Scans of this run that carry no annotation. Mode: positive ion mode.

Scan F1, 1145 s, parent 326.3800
HIGH [25-100%]: [250.9649 / 267.1214 / 285.0743 / 308.2062]
MID [5-25%]: [175.0651 / 281.1450 / 284.0924 / 285.7034 / 309.2584]
LOW [0-5%]: [163.0471 / 171.9226 / 183.0724 / 223.1551 / 243.1510 / 251.8558 / 253.0049 / 263.0823 / 266.2310 / 268.1170 / 270.1934 / 282.1239 / 282.9357 / 291.2424 / 296.2096 / 303.1086]

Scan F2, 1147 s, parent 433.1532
HIGH [25-100%]: [279.0992 / 320.9855 / 335.1854 / 377.0947]
MID [5-25%]: [215.1325 / 223.0910 / 244.9648 / 271.1954 / 322.9453 / 377.7190 / 415.3465]
LOW [0-5%]: [159.0599 / 210.9234 / 369.3040 / 387.3304 / 388.3156 / 414.4207]

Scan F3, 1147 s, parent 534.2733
HIGH [25-100%]: [377.0912 / 433.1535]
MID [5-25%]: [271.2057 / 279.1139 / 321.0283 / 335.1771]
LOW [0-5%]: [100.1122 / 104.1072 / 244.9966 / 376.1768 / 377.1794 / 433.2419 / 474.8708]

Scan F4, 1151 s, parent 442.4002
HIGH [25-100%]: [397.2462 / 410.3919]
MID [5-25%]: [155.1678 / 271.1414 / 296.2784 / 310.2777 / 371.2032 / 379.3111 / 411.3903 / 424.2501 / 425.3784]
LOW [0-5%]: [116.0032 / 172.1823 / 270.2965 / 327.3559 / 337.2768 / 361.2735 / 382.3493 / 397.9635 / 399.2785]

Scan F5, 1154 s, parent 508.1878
HIGH [25-100%]: [223.0636 / 281.0509 / 299.0612 / 355.0692 / 367.2844]
MID [5-25%]: [138.8231 / 149.0447 / 169.2147 / 225.0418 / 297.0831 / 340.6679 / 430.3765]
LOW [0-5%]: [100.8816 / 119.9211 / 264.2005]

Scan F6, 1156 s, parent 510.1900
HIGH [25-100%]: [447.1694 / 465.0392]
MID [5-25%]: [184.0392 / 299.0610 / 371.1644 / 373.1339 / 492.3799]
LOW [0-5%]: [149.0295 / 166.9985 / 223.0026 / 225.1500 / 297.1774 / 298.0909 / 372.1725 / 446.3591 / 463.1646 / 493.4190]

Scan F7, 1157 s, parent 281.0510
HIGH [25-100%]: [281.0515]
MID [5-25%]: [265.0200]
LOW [0-5%]: [95.0857 / 104.9926 / 109.1015 / 179.0933 / 221.1393 / 245.2263 / 266.9993]

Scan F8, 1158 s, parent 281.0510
HIGH [25-100%]: [245.1952 / 263.2306]
MID [5-25%]: [137.0517 / 179.1837 / 207.1269 / 221.0987 / 223.1622 / 235.2657 / 246.2263 / 264.2349]
LOW [0-5%]: [105.1061 / 113.0883 / 121.1641 / 123.1183 / 135.1810 / 149.1691 / 151.1883 / 153.1263 / 164.2029 / 165.1880 / 168.1540 / 169.1262 / 195.9180 / 205.0890 / 206.1429 / 225.1922 / 239.1422 / 253.1046]

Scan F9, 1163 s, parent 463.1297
HIGH [25-100%]: [113.0428 / 419.2692 / 446.3935 / 447.2549]
MID [5-25%]: [171.0963 / 289.0496 / 307.1900 / 390.3643 / 401.3196 / 406.1144 / 445.4409]
LOW [0-5%]: [99.0920 / 121.1028 / 127.0921 / 141.0579 / 155.0056 / 157.0310 / 169.0247 / 309.2140 / 329.2204 / 333.2649 / 334.2537 / 383.2242 / 402.4344 / 415.8915 / 418.2664 / 421.4576 / 427.4888]

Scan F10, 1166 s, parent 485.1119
HIGH [25-100%]: [421.3386 / 422.2601 / 440.3637 / 467.1722 / 468.2182]
MID [5-25%]: [181.0693 / 295.2359 / 313.2017 / 322.1353 / 337.1945 / 341.2433 / 353.1924 / 359.2803 / 369.1422 / 373.2679 / 397.3476 / 403.3052 / 404.4479 / 425.0949 / 427.1193 / 429.4839 / 439.3306 / 441.2982 / 442.4783 / 443.9679 / 449.0689 / 469.1447 / 476.4633]

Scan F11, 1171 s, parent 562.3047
HIGH [25-100%]: [517.3497 / 544.3926]
MID [5-25%]: [141.0464 / 189.1469 / 222.0421 / 313.2277 / 322.2878 / 364.3226 / 390.2942 / 421.4032 / 422.3006 / 433.2933 / 443.3972 / 461.3787 / 463.2325 / 475.2680 / 481.2762 / 485.3629 / 499.3230 / 502.3615 / 503.3612 / 504.5401 / 506.1924 / 507.2334 / 516.6230 / 526.3748 / 532.6656 / 545.3432]

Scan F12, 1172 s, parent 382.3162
HIGH [25-100%]: [103.0116 / 175.0201 / 337.2010 / 364.2318]
MID [5-25%]: [322.2690 / 346.3857 / 365.2559]
LOW [0-5%]: [220.1681 / 240.2068 / 269.2094 / 295.1563 / 308.1774 / 328.2274 / 336.1411 / 350.3520]

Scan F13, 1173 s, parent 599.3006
HIGH [25-100%]: [470.2743 / 526.1865 / 536.5610 / 541.2690 / 553.4987 / 554.4534 / 581.3115 / 582.4198]
MID [5-25%]: [184.0360 / 195.0362 / 295.0562 / 309.3060 / 311.1840 / 371.2276 / 411.1817 / 467.3596 / 471.7791 / 496.0766 / 501.4215 / 514.8495 / 518.5108 / 523.4628 / 524.9583 / 539.6193 / 563.3737 / 564.4970 / 569.1744 / 591.0258]

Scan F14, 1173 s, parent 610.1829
HIGH [25-100%]: [221.0839 / 285.0094 / 355.0695]
MID [5-25%]: [149.0447 / 239.0947 / 281.0511 / 299.0616 / 400.9840 / 415.0365 / 418.9944]
LOW [0-5%]: [100.1122 / 167.0555 / 184.0734 / 266.9987 / 344.9759 / 425.3272 / 467.1590]

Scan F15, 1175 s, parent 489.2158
HIGH [25-100%]: [147.0201 / 321.0281 / 377.0908 / 433.1537 / 489.2151]
MID [5-25%]: [117.0098 / 165.0317 / 175.0147 / 241.0583]
LOW [0-5%]: [91.9680 / 103.9977 / 113.0446 / 140.0885 / 271.7287 / 345.0044 / 382.4661 / 422.5084]

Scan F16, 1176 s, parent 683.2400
HIGH [25-100%]: [195.0358]
MID [5-25%]: [116.9680]
LOW [0-5%]: [92.0092 / 124.0964 / 236.1889 / 594.1836 / 648.5518]

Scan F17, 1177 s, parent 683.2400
HIGH [25-100%]: [194.9668 / 429.1769 / 498.4098]
MID [5-25%]: [341.1207 / 355.1743 / 562.5123 / 585.5524 / 601.6395 / 609.4409 / 619.7782 / 620.5669 / 623.0682 / 625.5719 / 627.1486 / 637.9658 / 638.7878 / 647.0649 / 664.8851 / 666.2682 / 674.8962]
LOW [0-5%]: [343.3547 / 395.2047 / 525.7466 / 598.6500 / 623.6698 / 624.4802 / 632.5301 / 665.5234]

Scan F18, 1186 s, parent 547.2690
HIGH [25-100%]: [502.2580 / 529.4951 / 530.5280]
MID [5-25%]: [195.0244 / 266.2468 / 267.3071 / 293.2911 / 309.0714 / 339.3879 / 353.1830 / 362.3214 / 366.3144 / 406.0121 / 407.3885 / 417.3571 / 443.4540 / 446.4600 / 471.2452 / 473.4673 / 484.4476 / 487.3581 / 489.1458 / 491.1715 / 501.2208 / 503.2368 / 511.9540 / 515.4122 / 528.8475]

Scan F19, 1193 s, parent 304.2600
HIGH [25-100%]: [287.2152]
MID [5-25%]: [203.1005 / 259.0949 / 269.1912 / 286.2626]
LOW [0-5%]: [189.0927 / 245.2187]

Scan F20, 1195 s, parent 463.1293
HIGH [25-100%]: [193.0620 / 257.0336]
MID [5-25%]: [161.0363 / 163.0517 / 177.0670 / 179.0462 / 211.0726]
LOW [0-5%]: [197.0578 / 227.0208 / 243.0174 / 431.1731]

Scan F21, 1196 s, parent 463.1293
HIGH [25-100%]: [256.9922 / 445.3550 / 446.1194]
MID [5-25%]: [197.0127 / 407.0550 / 418.3064 / 444.4136]
LOW [0-5%]: [163.1267 / 177.0702 / 179.0336 / 193.0542 / 242.9915 / 257.9114 / 297.1848 / 305.1747 / 323.2270 / 333.2599 / 353.3052 / 375.1475 / 389.6530 / 400.3315 / 403.0924 / 404.1646 / 405.1703 / 417.5045 / 419.1699 / 433.2430]

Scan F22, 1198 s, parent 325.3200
HIGH [25-100%]: [280.1946 / 289.2533 / 307.2809]
MID [5-25%]: [137.0609 / 193.1740 / 201.1676 / 237.2302 / 249.1402 / 265.1756 / 267.0902 / 269.2536 / 279.2385 / 281.0980 / 293.2293 / 308.2238]
LOW [0-5%]: [123.1250 / 151.1406 / 184.9967 / 205.0248 / 227.0357 / 233.1831 / 239.1768 / 247.2003 / 251.1154 / 255.2665 / 268.1750 / 283.1692 / 283.8900]

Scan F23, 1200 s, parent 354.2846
HIGH [25-100%]: [103.0832 / 175.0677 / 337.2393]
MID [5-25%]: [266.9601 / 336.3366]
LOW [0-5%]: [294.1643 / 309.2524]

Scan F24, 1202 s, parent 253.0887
HIGH [25-100%]: [195.0524 / 210.9977 / 235.1522]
MID [5-25%]: [150.9470 / 175.1174 / 193.1133 / 197.0998 / 207.1833 / 211.8586 / 217.2216 / 218.0076]
LOW [0-5%]: [100.0829 / 109.0659 / 123.1242 / 137.1838 / 139.1196 / 141.1860 / 153.0529 / 155.1957 / 157.1615 / 165.2003 / 169.0770 / 177.1334 / 183.2081 / 189.1056 / 196.1201 / 209.0567 / 225.2483]

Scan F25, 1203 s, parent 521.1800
HIGH [25-100%]: [461.1769 / 476.4156 / 502.4798 / 503.3741 / 504.3174]
MID [5-25%]: [123.1572 / 169.1696 / 184.0701 / 195.0413 / 249.1588 / 339.0641 / 394.3376 / 434.7954 / 440.4625 / 445.2241 / 447.2970 / 448.9634 / 458.2943 / 459.2513 / 463.2309 / 465.2332 / 475.5576 / 479.4008 / 484.5657 / 485.4468 / 505.2116 / 510.5249 / 512.7231]

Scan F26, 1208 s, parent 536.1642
HIGH [25-100%]: [149.0448 / 173.0807 / 281.0511 / 299.0617 / 344.9762 / 415.0366]
MID [5-25%]: [167.0552 / 184.0732 / 221.0842 / 223.0633 / 239.0945 / 326.9656 / 341.0180 / 359.0282 / 364.2607]
LOW [0-5%]: [99.0442 / 129.0548 / 147.0656 / 225.0426 / 266.2837 / 355.0701]

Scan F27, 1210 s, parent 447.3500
HIGH [25-100%]: [141.0840 / 289.0022 / 307.1187 / 431.0472]
MID [5-25%]: [85.0758 / 99.1000 / 149.0313 / 335.1577 / 384.2827 / 387.2241 / 391.1537 / 402.2721 / 429.1707 / 430.1588]
LOW [0-5%]: [166.9989 / 211.1340 / 270.8970 / 279.0402 / 327.1602 / 342.9150 / 403.3041 / 411.3342 / 431.9617]

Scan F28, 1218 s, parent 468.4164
HIGH [25-100%]: [423.3430 / 436.4968 / 437.4633 / 450.3648 / 451.3496]
MID [5-25%]: [155.1348 / 163.1413 / 172.1064 / 306.1091 / 322.3300 / 327.3055 / 336.2866 / 365.2971 / 397.3664 / 405.3303 / 408.2646 / 433.3043]
LOW [0-5%]: [123.1526 / 307.2376 / 323.2967 / 337.3677 / 347.3546 / 364.1465 / 371.3503 / 395.2169 / 409.2586 / 425.3546 / 452.3994]

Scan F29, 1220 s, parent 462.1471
HIGH [25-100%]: [100.1121 / 418.2398 / 419.2484]
MID [5-25%]: [145.9965 / 176.9921 / 195.0036 / 341.0176 / 359.0281 / 401.2394 / 417.2369]
LOW [0-5%]: [95.1221 / 108.1178 / 149.0450 / 149.8596 / 180.2105 / 231.8279 / 297.8730 / 323.3190 / 411.4703]

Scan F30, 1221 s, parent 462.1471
HIGH [25-100%]: [444.9847]
MID [5-25%]: [399.2041 / 401.2411 / 417.2034 / 418.3238 / 419.2777]
LOW [0-5%]: [257.0767 / 332.2737 / 381.2371 / 402.4212 / 443.3269 / 446.0706]

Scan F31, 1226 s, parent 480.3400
HIGH [25-100%]: [339.3025 / 435.3683 / 462.3397]
MID [5-25%]: [104.0528 / 181.0293 / 240.0902 / 417.3435]
LOW [0-5%]: [125.0312 / 184.0334 / 273.0208 / 293.1984 / 350.2739 / 419.4115 / 421.2736 / 425.1468 / 434.7167 / 444.4431 / 463.3351]

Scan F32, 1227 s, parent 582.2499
HIGH [25-100%]: [244.9973 / 321.0286 / 377.0913 / 433.1536]
MID [5-25%]: [147.0204]
LOW [0-5%]: [147.1168 / 165.0309 / 241.0621]

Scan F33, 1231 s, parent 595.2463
HIGH [25-100%]: [184.1227 / 463.1924 / 488.0888 / 534.9612 / 537.4584 / 549.7145 / 576.8678 / 577.5090 / 578.3878 / 586.3132]
MID [5-25%]: [335.0965 / 364.1192 / 365.3198 / 381.2089 / 389.3227 / 422.3007 / 449.3675 / 454.3350 / 465.2675 / 481.5528 / 489.3568 / 501.4689 / 519.2679 / 532.4189 / 536.5295 / 538.7397 / 567.4515 / 587.0167]

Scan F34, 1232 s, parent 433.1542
HIGH [25-100%]: [377.1328]
MID [5-25%]: [244.9732 / 320.9700 / 322.9306]
LOW [0-5%]: [319.0006 / 335.2281 / 378.1166 / 415.3886]

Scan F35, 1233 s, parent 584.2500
HIGH [25-100%]: [377.0915 / 433.1538]
MID [5-25%]: [244.9975 / 321.0287 / 379.0974 / 434.1569 / 435.1601]
LOW [0-5%]: [378.0943 / 539.1930]

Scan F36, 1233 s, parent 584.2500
HIGH [25-100%]: [433.1742]
MID [5-25%]: [434.1591 / 435.1423 / 539.2255]

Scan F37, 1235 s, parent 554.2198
HIGH [25-100%]: [491.3094 / 494.2237 / 509.3958 / 536.5447 / 537.2451]
MID [5-25%]: [433.1559 / 518.1627 / 535.5358 / 545.5772]
LOW [0-5%]: [283.2020 / 327.2043 / 339.3860 / 341.2702 / 345.0454 / 405.3044 / 449.4444 / 451.3251 / 456.2253 / 473.4301 / 478.3467 / 480.3629 / 495.4090 / 496.5445 / 516.2138 / 517.1404 / 538.1749]

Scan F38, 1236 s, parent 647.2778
HIGH [25-100%]: [184.0680 / 343.2545 / 453.3473 / 462.4281 / 549.5586 / 584.5639 / 587.5469 / 589.5077 / 602.3256 / 611.5894 / 628.7402 / 629.5051 / 630.4509]
MID [5-25%]: [293.2485 / 366.3696 / 391.0478 / 442.4358 / 483.3799 / 517.4803 / 553.2731 / 559.6381 / 565.1004 / 566.2610 / 571.4336 / 574.1852 / 585.8242 / 586.7426 / 590.4397]

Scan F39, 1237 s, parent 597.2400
HIGH [25-100%]: [194.9975 / 283.2282 / 355.1227 / 453.5218 / 467.3958 / 485.0977 / 499.3781 / 503.5858 / 515.0349 / 516.6980 / 533.4172 / 534.4642 / 536.2883 / 537.3499 / 539.8111 / 541.2215 / 551.5372 / 552.5027 / 578.5569 / 579.3763 / 580.1860]
MID [5-25%]: [341.3064 / 397.3604 / 411.3310 / 510.0016 / 566.9830 / 570.6625 / 574.8868]

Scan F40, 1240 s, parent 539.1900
HIGH [25-100%]: [321.0287 / 377.0912]
MID [5-25%]: [147.0205 / 149.0449 / 165.0308 / 184.0733 / 282.0511 / 283.0486 / 284.0487 / 299.0609 / 300.0618 / 301.0582 / 302.0589 / 323.0329 / 379.0971 / 418.0334 / 483.1267 / 539.1891]
LOW [0-5%]: [117.0101 / 150.0438 / 151.0417 / 175.0150 / 241.0617 / 281.0517 / 322.0318 / 347.9750 / 378.0936 / 417.0360]

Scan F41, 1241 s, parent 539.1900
HIGH [25-100%]: [377.0810 / 433.1561 / 483.0805 / 522.0247]
MID [5-25%]: [378.0845 / 379.0818 / 435.2334 / 506.0793]
LOW [0-5%]: [434.1123 / 481.5855 / 520.6887]

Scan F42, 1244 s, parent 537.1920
HIGH [25-100%]: [377.0983 / 378.0749 / 434.1503 / 482.1539 / 505.1017 / 521.0325]
MID [5-25%]: [281.0940 / 283.0000 / 433.1345 / 481.1632]
LOW [0-5%]: [282.0288 / 347.2589 / 378.9790 / 435.1041 / 475.4469 / 478.3294 / 493.4274 / 504.2154 / 519.4637]

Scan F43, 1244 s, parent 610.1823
HIGH [25-100%]: [149.0447 / 221.0841 / 239.0946 / 281.0512 / 285.0095 / 299.0617 / 355.0697 / 400.9843]
MID [5-25%]: [167.0551 / 184.0733 / 225.0425 / 266.9986 / 344.9756 / 415.0362 / 418.9951]
LOW [0-5%]: [147.0656 / 268.9765 / 326.9665 / 339.0388 / 341.0163 / 359.0270]

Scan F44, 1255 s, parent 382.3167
HIGH [25-100%]: [103.0667 / 175.1400 / 337.1790 / 364.2952]
MID [5-25%]: [365.3409]
LOW [0-5%]: [307.3016 / 308.1938 / 319.2469 / 322.2565 / 324.3633 / 338.1316 / 346.1974]

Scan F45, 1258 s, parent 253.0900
HIGH [25-100%]: [195.0039 / 211.1111 / 235.1363]
MID [5-25%]: [123.1635 / 137.0867 / 169.0758 / 183.1287 / 193.0479 / 197.1332 / 207.1757 / 211.9327 / 217.1931]
LOW [0-5%]: [125.0863 / 151.0919 / 153.1000 / 177.1235 / 179.1133 / 194.1503 / 195.9402 / 199.2144 / 209.1298 / 225.1417 / 236.1164]

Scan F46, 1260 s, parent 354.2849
HIGH [25-100%]: [103.0521 / 175.0362 / 337.1768]
MID [5-25%]: [266.9503 / 336.2765]
LOW [0-5%]: [309.2853]

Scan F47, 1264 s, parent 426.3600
HIGH [25-100%]: [367.2764 / 381.2357 / 408.3561 / 409.2197]
MID [5-25%]: [241.1476 / 247.2248 / 255.1320 / 265.2732 / 269.1740 / 283.1420 / 297.1301 / 311.2202 / 313.3523 / 345.2366 / 363.2973 / 366.2878 / 368.2028 / 390.2263]
LOW [0-5%]: [113.0591 / 157.0039 / 166.9780 / 227.1129 / 268.1904 / 291.2073 / 296.3119 / 382.1885 / 384.2211 / 391.2834]

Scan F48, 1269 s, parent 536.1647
HIGH [25-100%]: [104.1070 / 149.0448 / 184.0731 / 281.0511 / 299.0617 / 344.9762 / 415.0366]
MID [5-25%]: [167.0553 / 173.0807 / 221.0842 / 223.0633 / 239.0948 / 326.9654 / 341.0179 / 359.0285]
LOW [0-5%]: [147.0654 / 225.0426 / 355.0698 / 518.3635]

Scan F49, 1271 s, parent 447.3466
HIGH [25-100%]: [149.0232 / 293.3028]
MID [5-25%]: [95.0853 / 292.3007]
LOW [0-5%]: [117.8976 / 165.9956 / 257.9950 / 269.2809 / 356.2691 / 392.1825]

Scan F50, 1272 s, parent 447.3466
HIGH [25-100%]: [141.0494 / 289.0823 / 293.2637 / 307.1857 / 431.1010]
MID [5-25%]: [85.0961 / 99.1290 / 149.0692 / 343.0516 / 387.1620 / 389.1982 / 401.3515 / 402.2359 / 429.3074 / 430.2339]
LOW [0-5%]: [137.1093 / 140.0573 / 263.1396 / 303.1872 / 342.0194 / 349.1742 / 362.2880 / 365.3621 / 366.1761 / 383.3882 / 384.3839 / 391.1702 / 432.0681]

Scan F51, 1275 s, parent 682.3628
HIGH [25-100%]: [581.2429 / 637.3055]
MID [5-25%]: [525.1802]
LOW [0-5%]: [393.0869]

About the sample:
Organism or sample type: Mus musculus
Instrument: LTQ Orbitrap Velos
Preparation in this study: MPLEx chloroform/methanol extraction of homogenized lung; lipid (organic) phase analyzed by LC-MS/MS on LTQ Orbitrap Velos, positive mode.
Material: lung
Time: 1 days
Method: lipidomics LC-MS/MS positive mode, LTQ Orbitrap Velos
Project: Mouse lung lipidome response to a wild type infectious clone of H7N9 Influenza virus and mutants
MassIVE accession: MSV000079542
